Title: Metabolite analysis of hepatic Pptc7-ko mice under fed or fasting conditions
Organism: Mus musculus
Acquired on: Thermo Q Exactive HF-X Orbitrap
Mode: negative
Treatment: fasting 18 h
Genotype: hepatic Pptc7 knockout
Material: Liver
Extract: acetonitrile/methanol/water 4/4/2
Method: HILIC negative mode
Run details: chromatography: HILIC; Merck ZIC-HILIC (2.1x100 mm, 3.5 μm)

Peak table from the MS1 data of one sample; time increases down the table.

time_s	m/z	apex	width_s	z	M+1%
540	374.9919	1.8e6	47	-	-
540	224.9616	1.5e6	3	-	-
540	381.0090	1.4e6	36	-	-
540	305.0227	1.4e6	45	1	9
540	174.9916	8.7e5	63	-	-
540	148.0427	8.1e5	8	-	-
540	456.9950	6.5e5	29	1	19
541	218.0058	3.3e6	59	1	17
541	283.0283	2.7e6	55	1	17
541	359.0144	1.2e6	47	1	22
541	391.9080	6.2e5	20	1	24
541	158.9880	6.1e5	92	-	-
541	365.0312	5.9e5	40	-	-
543	116.0343	3.2e6	4	1	4
544	99.0077	1.0e6	8	-	-
544	141.0460	9.1e5	25	-	-
545	116.0244	1.9e6	5	-	-
546	101.0233	1.1e6	8	-	-
547	202.0258	2.3e6	59	-	-
547	135.9700	9.6e5	6	-	-
547	146.0812	6.4e5	6	-	-
549	141.1232	1.6e6	14	-	-
550	140.9856	9.6e5	9	-	-
550	124.0064	6.9e5	3	-	-
550	116.0343	2.4e6	4	-	-
550	220.9954	1.1e6	58	-	-
550	85.0032	1.1e6	4	-	-
550	123.9010	1.0e6	9	-	-
553	87.0077	1.1e6	29	-	-
553	140.9072	1.7e6	13	-	-
554	296.1347	2.4e6	5	1	16
554	85.0033	1.2e6	26	-	-
554	258.0831	1.1e6	5	1	15
554	356.0636	6.6e5	5	-	-
554	238.0928	5.9e6	31	-	-
554	198.0741	4.4e6	6	1	9
554	274.0607	2.6e6	6	1	14
554	212.0590	8.2e5	5	-	-
555	176.0920	4.0e6	5	1	7
555	146.0448	5.4e6	3	1	6
556	314.9454	8.6e5	38	-	-
556	116.0343	6.9e5	3	-	-
556	84.9501	1.8e6	16	-	-
556	152.9949	1.7e6	4	-	-
556	102.0186	6.0e5	33	-	-
558	116.0244	1.7e6	7	-	-
558	85.0284	1.5e6	16	-	-
558	124.0063	8.1e5	4	-	-
559	71.0127	5.3e6	16	-	-
559	308.0984	7.7e5	3	-	-
559	219.9770	7.1e5	60	-	-
559	161.0446	4.9e6	17	1	7
559	222.1341	3.6e6	7	1	11
559	130.0863	1.5e6	18	-	-
560	143.0339	2.9e6	16	1	8
560	141.0480	5.9e5	3	-	-
560	131.0340	9.3e5	22	-	-
560	125.0234	6.6e5	16	-	-
561	101.0234	4.7e6	19	1	5
561	221.0661	2.1e6	6	1	9
561	87.0077	1.1e6	18	-	-
563	146.0449	2.5e6	3	1	6
563	360.1298	9.2e5	5	1	18
563	124.0063	6.5e5	2	-	-
564	152.9949	1.1e6	4	-	-
564	185.0213	5.6e6	3	1	4
564	262.0694	1.5e6	5	1	12
565	116.0244	1.7e6	8	-	-
565	99.0077	9.4e5	10	-	-
565	141.0465	7.4e5	12	-	-
566	128.0706	6.1e5	2	-	-
567	140.9856	8.5e5	2	-	-
568	185.0213	4.9e6	2	-	-
568	269.0752	9.2e5	5	-	-
568	145.0608	7.5e5	6	-	-
568	272.0499	5.9e5	5	-	-
569	116.0244	1.8e6	11	-	-
569	99.0077	1.1e6	11	-	-
569	283.0680	7.5e5	6	-	-
569	124.0064	7.1e5	2	-	-
569	111.0190	6.1e5	14	-	-
570	128.0707	2.1e6	5	1	10
571	140.9076	1.3e6	4	-	-
572	145.0133	1.3e6	24	1	8
573	203.0667	6.8e5	5	-	-
574	230.0162	1.2e6	5	-	-
574	123.9010	9.4e5	23	-	-
574	251.9984	8.9e5	5	-	-
574	168.0174	7.8e5	5	-	-
574	335.0494	6.4e5	4	-	-
575	173.0923	1.7e6	5	1	8
576	140.9852	8.8e5	4	-	-
576	116.9714	6.7e5	12	-	-
577	173.0559	2.4e6	5	1	7
577	116.9275	1.0e6	9	-	-
578	686.1415	1.0e6	4	1	22
578	141.0466	5.9e5	9	-	-
579	103.0390	1.7e6	8	-	-
579	167.9309	1.4e6	21	-	-
579	196.0721	3.3e6	6	1	8
579	116.9275	1.2e6	2	-	-
580	310.9018	2.8e6	16	-	-
580	292.9456	2.0e6	21	-	-
580	370.8684	1.8e6	15	1	28
580	148.9692	8.2e5	23	-	-
581	391.9080	1.6e6	20	1	24
581	140.9075	1.4e6	8	-	-
581	254.9607	8.4e5	33	-	-
581	146.8496	7.3e5	7	-	-
581	116.0244	1.8e6	9	-	-
581	99.0077	1.1e6	6	-	-
581	141.1228	9.3e5	8	-	-
582	141.1264	6.6e5	8	-	-
583	127.0003	1.1e6	21	-	-
585	99.0077	1.3e6	3	-	-
585	112.9868	1.0e6	7	-	-
586	528.6883	7.4e5	3	2	63
586	85.0033	7.1e5	21	-	-
586	111.0077	1.1e6	12	-	-
587	151.0173	3.8e6	4	1	3
587	220.0069	2.7e6	5	-	-
587	129.0183	1.5e6	47	1	7
587	99.0077	1.5e6	7	-	-
587	196.0585	1.2e6	5	-	-
587	88.0393	2.5e6	6	-	-
587	290.9448	1.8e6	11	1	16
587	75.0077	1.4e6	8	-	-
587	131.0452	1.0e6	5	-	-
587	102.0186	7.1e5	31	-	-
587	327.0566	7.1e5	4	1	16
588	256.0192	8.2e5	10	-	-
588	207.0505	7.3e5	6	-	-
589	524.6564	1.6e6	3	2	49
589	512.6565	1.7e6	3	2	50
589	311.0617	8.7e5	3	-	-
589	174.0163	6.5e5	7	-	-
590	351.0567	1.7e6	5	1	13
590	123.9010	1.5e6	9	-	-
590	184.0582	1.4e6	5	-	-
590	511.6482	1.0e6	3	2	43
590	274.9499	8.3e5	8	-	-
590	140.9072	7.8e5	5	-	-
590	198.0431	6.1e5	4	-	-
591	103.0390	1.7e6	9	-	-
591	487.6491	4.4e6	3	2	42
591	499.6494	2.5e6	3	2	39
591	498.6411	8.5e5	3	2	40
592	486.6416	5.1e6	3	2	41
592	497.6330	9.6e5	3	2	35
592	114.9352	8.3e5	22	-	-
592	270.1015	6.1e5	25	-	-
592	116.0060	6.0e5	7	-	-
592	174.9043	5.8e5	2	-	-
593	174.9830	2.3e6	4	-	-
593	253.0019	1.3e6	7	-	-
593	260.0022	1.1e6	6	1	17
593	175.0672	2.1e6	6	1	7
593	123.9011	1.6e6	11	-	-
594	473.6337	2.0e6	3	2	43
594	485.6338	1.8e6	3	2	40
595	371.0828	1.5e6	3	1	14
595	259.1296	8.9e5	4	-	-
595	140.9074	8.0e5	11	-	-
595	217.1075	5.8e5	5	-	-
596	472.6256	1.1e6	3	2	37
596	154.8757	5.9e5	11	-	-
596	103.0390	1.4e6	2	-	-
596	195.2245	8.8e5	12	-	-
597	256.0493	8.8e5	6	-	-
597	379.0707	7.5e5	4	-	-
597	245.0428	4.3e6	5	1	6
597	459.6182	1.8e6	3	2	30
597	435.0659	1.4e6	3	1	15
598	784.1500	4.8e6	3	1	34
598	391.5710	2.2e6	3	2	32
598	272.8830	2.1e6	7	-	-
598	413.0910	1.5e6	6	1	12
598	195.9050	1.3e6	7	1	9
598	806.1321	8.8e5	4	1	30
598	147.0289	8.8e5	12	-	-
598	277.0538	8.4e5	7	1	18
598	230.9962	7.2e5	3	-	-
598	295.9200	6.4e5	8	-	-
598	446.9933	6.1e5	7	1	24
598	134.8937	5.0e6	4	-	-
598	158.9382	3.2e6	12	-	-
598	586.0956	3.1e6	5	1	23
598	84.9501	2.4e6	24	-	-
598	136.8907	1.5e6	5	-	-
598	177.0396	1.3e6	8	1	7
598	236.9526	1.2e6	9	1	23
598	191.0190	1.2e6	11	-	-
598	315.9268	1.2e6	10	-	-
598	161.9127	1.1e6	6	-	-
598	237.9499	9.6e5	9	-	-
598	117.9277	7.5e5	12	-	-
598	391.1093	6.4e5	3	-	-
598	294.9759	6.3e5	3	-	-
598	159.0289	6.0e5	3	-	-
599	135.9700	1.1e6	51	-	-
599	96.9751	1.0e6	24	-	-
600	156.0042	1.4e6	32	-	-
600	187.1080	1.3e6	5	-	-
600	91.0291	1.2e6	15	-	-
601	154.9465	5.4e6	35	-	-
601	232.9787	4.9e6	45	-	-
601	208.9340	3.7e6	12	-	-
601	310.9018	3.5e6	11	-	-
601	173.9567	3.3e6	32	-	-
601	292.8913	3.2e6	12	-	-
601	391.9080	3.0e6	9	1	22
601	156.0004	2.7e6	45	-	-
601	174.9539	2.2e6	32	-	-
601	370.8683	2.2e6	9	-	-
601	156.9975	2.1e6	40	-	-
601	233.9237	1.8e6	12	1	13
601	314.9298	1.7e6	9	-	-
601	210.9310	1.5e6	12	-	-
601	286.9117	1.5e6	12	-	-
601	234.9211	1.3e6	12	-	-
601	167.9309	1.1e6	8	-	-
601	336.8983	1.1e6	16	-	-
601	144.0657	9.2e5	4	-	-
601	430.8351	7.2e5	9	1	24
601	293.8907	7.1e5	9	-	-
601	311.9014	6.8e5	11	-	-
601	469.8849	6.6e5	9	1	23
601	155.9459	5.9e5	27	-	-
601	366.0794	1.4e6	3	1	12
601	196.0605	5.9e5	4	-	-
602	241.0114	2.1e6	3	-	-
602	453.9268	1.0e6	3	1	28
602	135.9441	9.5e5	5	-	-
602	445.6022	9.4e5	3	2	41
602	375.9495	2.9e6	3	1	19
602	303.0323	2.4e6	4	1	7
602	151.0117	1.9e6	3	-	-
602	155.0453	8.0e5	12	-	-
603	124.0946	5.0e6	2	-	-
603	297.9722	3.6e6	4	-	-
603	124.0976	3.6e6	2	-	-
604	165.0396	3.0e6	11	-	-
604	193.0347	9.0e5	5	-	-
604	281.9962	8.4e5	10	-	-
604	419.9564	5.9e5	9	-	-
604	305.0809	2.2e6	4	1	13
604	320.0654	9.8e5	7	-	-
604	228.0873	8.7e5	5	-	-
605	208.9843	5.5e6	2	-	-
605	230.1029	3.2e6	4	1	11
605	181.0281	2.1e6	4	-	-
605	466.1230	1.8e6	4	-	-
605	286.9777	1.5e6	7	-	-
605	999.1092	1.2e6	5	-	-
605	123.3028	1.0e6	4	-	-
605	343.0813	5.9e5	4	-	-
605	124.7160	5.9e5	5	-	-
606	123.9338	5.3e6	3	-	-
606	124.3448	2.1e6	6	-	-
606	125.9101	1.6e6	6	-	-
606	187.0024	1.6e6	7	-	-
606	812.5866	7.2e5	4	-	-
606	411.9829	6.3e5	7	-	-
606	272.0075	6.9e5	7	-	-
607	124.4177	2.5e6	4	-	-
607	123.6682	2.2e6	6	-	-
607	124.3464	2.2e6	6	-	-
607	80.9641	1.5e6	7	-	-
607	122.9965	8.0e5	3	-	-
607	93.9715	6.0e5	6	-	-
607	81.9521	5.5e6	6	-	-
607	874.0952	4.7e6	5	1	43
607	106.9798	2.9e6	6	-	-
607	374.0362	1.9e6	4	-	-
607	248.7661	1.8e6	4	-	-
607	111.9460	1.7e6	8	-	-
607	249.2736	1.5e6	4	-	-
607	123.3033	1.5e6	3	-	-
607	123.3711	1.4e6	5	-	-
607	123.5953	1.3e6	6	-	-
607	250.0190	1.2e6	5	-	-
607	128.0064	1.0e6	4	-	-
607	126.0925	9.7e5	6	-	-
607	124.7164	8.5e5	3	-	-
607	81.9605	7.8e5	6	-	-
607	811.5881	7.7e5	4	-	-
608	150.0220	4.7e6	6	-	-
608	272.9996	1.9e6	7	-	-
608	418.0003	1.3e6	4	-	-
608	223.9321	1.2e6	6	-	-
608	521.0330	1.1e6	6	-	-
608	80.9557	1.1e6	5	-	-
608	874.5958	6.7e5	5	-	-
608	330.1304	3.2e6	4	1	15
608	433.1129	8.3e5	3	-	-
608	124.6477	7.2e5	4	-	-
609	452.1375	3.4e6	4	-	-
609	473.1009	1.9e6	3	-	-
610	411.0745	4.0e6	3	1	14
610	124.0977	2.5e6	2	-	-
610	119.9750	2.3e6	5	-	-
610	661.1044	1.4e6	2	-	-
610	337.0774	1.1e6	4	-	-
610	431.5863	9.2e5	3	-	-
610	231.9917	9.1e5	3	-	-
610	314.0993	6.4e5	3	-	-
610	308.0982	8.9e5	3	-	-
611	116.0706	2.7e6	11	-	-
611	158.9382	2.6e6	12	-	-
611	136.8906	2.5e6	5	-	-
611	133.0133	1.7e6	6	-	-
611	103.0026	1.4e6	5	-	-
611	222.0073	7.7e5	3	-	-
611	285.7464	7.2e5	2	-	-
611	123.9011	6.7e5	22	-	-
611	309.0757	6.0e5	3	-	-
611	264.0405	1.9e6	5	-	-
611	433.0565	1.8e6	6	1	12
611	161.9127	1.7e6	4	-	-
611	508.1285	1.5e6	6	-	-
611	305.0448	6.0e5	5	-	-
612	114.0550	3.5e6	23	1	6
612	131.0340	2.5e6	5	-	-
612	103.0390	1.5e6	15	-	-
612	135.9441	1.1e6	4	-	-
612	594.0617	1.1e6	3	1	21
612	135.8937	9.2e5	4	-	-
612	573.1259	1.6e6	4	1	23
612	365.1351	1.6e6	4	1	26
612	137.9856	6.7e5	6	-	-
613	368.0629	2.1e6	4	1	11
613	241.0114	1.3e6	3	-	-
613	595.1093	8.7e5	4	1	33
613	239.0226	8.4e5	3	-	-
613	136.0064	8.2e5	4	-	-
613	308.0421	6.1e5	4	-	-
613	201.0248	1.9e6	26	-	-
613	237.9499	1.4e6	20	-	-
613	538.0026	7.3e5	3	1	37
613	248.9730	6.8e5	31	-	-
613	371.0376	5.9e5	4	-	-
614	375.9496	1.8e6	7	1	15
614	558.0643	1.7e6	4	1	18
614	446.1095	1.4e6	3	1	13
614	540.0536	9.7e5	4	1	19
614	378.1039	8.4e5	4	1	13
614	453.9270	6.0e5	5	1	25
615	424.5790	2.9e6	4	2	34
615	102.0550	2.8e6	5	-	-
615	254.0151	2.3e6	20	-	-
616	116.0707	2.0e6	2	-	-
616	167.9309	7.5e5	4	-	-
616	143.9905	6.4e5	26	-	-
616	391.9081	3.3e6	5	1	23
616	142.0193	2.2e6	32	-	-
616	292.9457	1.9e6	21	-	-
616	280.0284	1.2e6	4	-	-
616	469.8852	7.0e5	4	-	-
616	236.0043	6.4e5	20	-	-
616	246.0228	6.1e5	2	-	-
617	193.0347	2.8e6	8	1	8
617	212.0535	6.2e5	4	-	-
617	111.9462	1.2e6	6	-	-
617	160.9120	6.2e5	5	-	-
618	168.9804	9.7e5	3	-	-
619	136.9902	1.2e6	18	-	-
619	299.0245	6.6e5	4	-	-
619	99.0441	4.5e6	5	1	5
619	376.1359	4.3e6	4	1	15
619	101.0234	4.1e6	22	1	5
619	686.0993	3.9e6	3	1	25
619	331.5549	3.4e6	3	2	23
619	265.0828	2.6e6	3	1	16
619	267.0720	2.4e6	4	1	12
619	195.9051	2.4e6	4	-	-
619	136.8907	2.2e6	4	-	-
619	336.8984	2.0e6	23	-	-
619	115.0390	1.7e6	3	-	-
619	173.0923	1.4e6	5	1	9
619	116.0244	1.4e6	9	-	-
619	260.9706	1.3e6	3	-	-
619	245.1140	1.2e6	4	-	-
619	115.0027	9.7e5	4	-	-
619	683.0912	8.3e5	3	-	-
619	287.1248	8.3e5	3	-	-
619	273.8829	7.6e5	9	-	-
619	192.9108	7.6e5	4	-	-
619	135.8938	7.3e5	4	-	-
619	377.0018	7.2e5	3	-	-
619	258.9550	6.6e5	3	-	-
619	232.0823	6.5e5	4	-	-
619	266.0338	6.4e5	3	-	-
619	256.9192	6.3e5	4	-	-
619	294.9760	5.9e5	3	-	-
620	272.8831	3.6e6	7	-	-
620	127.0503	7.6e5	5	-	-
620	196.9026	6.4e5	4	-	-
620	136.0064	2.4e6	4	-	-
620	74.0237	2.2e6	6	-	-
620	216.0872	1.7e6	4	-	-
